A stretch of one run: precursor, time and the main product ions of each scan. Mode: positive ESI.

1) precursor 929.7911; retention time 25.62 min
very strong (over 50%): 910.6630 911.6646
medium (5 to 20%): 184.0744 672.5309 796.5699 871.7343 912.6594
weak (up to 5%): 165.2005 266.9660 320.0592 392.8896 673.5440 758.2753 797.5859 803.6437 881.6039 893.7518 897.7222

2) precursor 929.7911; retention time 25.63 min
very strong (over 50%): 869.7424 871.7721 910.7678 911.7288 912.7350
strong (20 to 50%): 844.7582 870.6974
medium (5 to 20%): 655.6617 656.5842 673.4652 796.7030 797.7589 813.5043 847.9160 893.8480 894.8031 897.7244 899.8539

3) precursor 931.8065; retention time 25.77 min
very strong (over 50%): 895.7386 912.6666
strong (20 to 50%): 913.6686
medium (5 to 20%): 146.9819 184.0727 319.2240 353.2634 354.2648 599.5038 613.4793 639.4996 648.5311 649.4706 651.4932 674.5523 748.6507 871.7588 872.6643

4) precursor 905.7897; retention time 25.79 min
very strong (over 50%): 184.0732 625.4748 649.4769 869.7232
strong (20 to 50%): 285.2209 331.2214 333.2437 595.4659 613.4650 640.5996 764.5935 820.6493 845.6753
medium (5 to 20%): 95.9617 201.8556 847.6634 847.7973 875.7144

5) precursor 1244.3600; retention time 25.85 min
very strong (over 50%): 1185.8282 1227.0042 1227.9595
strong (20 to 50%): 394.4564 913.9749 937.8087 1046.8873 1073.8098 1090.6483 1124.0483 1133.8989 1160.2198 1171.1708 1190.8146 1209.4941 1214.0609
medium (5 to 20%): 863.6557 1113.8822

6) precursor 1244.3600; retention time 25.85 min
very strong (over 50%): 1226.1074
strong (20 to 50%): 895.8898 1125.5901 1201.5751 1227.3474
medium (5 to 20%): 827.7153 865.9418 896.9242 923.7969 937.7295 982.0635 1056.4225 1102.5308 1103.8988 1133.8502 1159.2821 1183.3732 1185.9752

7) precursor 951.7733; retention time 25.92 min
very strong (over 50%): 184.0731 951.7763
medium (5 to 20%): 124.9998 185.0764 557.3510 893.7277 918.7253 919.7180
weak (up to 5%): 113.9631 128.9527 133.1039 236.8260 245.0029 264.2716 301.0802 432.2763 645.8735 721.0856

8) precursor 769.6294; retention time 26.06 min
very strong (over 50%): 769.6263
medium (5 to 20%): 487.3674 489.3727 513.3868 541.4123 569.4490 597.4916
weak (up to 5%): 465.3567 467.4380 491.3951 515.3846 519.4460 543.4403 547.4719 571.4520 575.4816 598.4797 625.5197

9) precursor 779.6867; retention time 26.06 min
very strong (over 50%): 501.3916 523.3742 551.5052 573.4839 655.6189
strong (20 to 50%): 161.1328 229.1198 237.0431 239.0595
medium (5 to 20%): 158.0856 232.1276 233.2172 253.0356 370.8043 410.2323 612.1980 671.4698 692.3539

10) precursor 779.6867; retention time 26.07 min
very strong (over 50%): 573.4907 744.5988
strong (20 to 50%): 523.3799 655.6465 721.5073 762.6620
medium (5 to 20%): 524.3386 574.4858 597.5021 720.5244 732.6566 761.6172 764.0634
weak (up to 5%): 501.4217 507.5398 508.3771 576.6267 578.5778

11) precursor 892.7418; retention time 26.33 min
very strong (over 50%): 547.5038 573.4995 875.7315 892.7539
strong (20 to 50%): 317.2024 571.4987 597.5048 619.5186 621.4974
medium (5 to 20%): 311.2484 318.2049 593.4969 595.4732 599.5581 611.5065 635.4918 636.5123 857.6859

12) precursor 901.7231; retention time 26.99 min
very strong (over 50%): 901.7162
strong (20 to 50%): 621.4952
medium (5 to 20%): 619.4596 623.4846
weak (up to 5%): 595.4280 597.4693 599.5047 601.4956 620.5048 622.4542 624.4715 645.4772 647.4620 883.7205

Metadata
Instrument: LTQ Velos ETD
Study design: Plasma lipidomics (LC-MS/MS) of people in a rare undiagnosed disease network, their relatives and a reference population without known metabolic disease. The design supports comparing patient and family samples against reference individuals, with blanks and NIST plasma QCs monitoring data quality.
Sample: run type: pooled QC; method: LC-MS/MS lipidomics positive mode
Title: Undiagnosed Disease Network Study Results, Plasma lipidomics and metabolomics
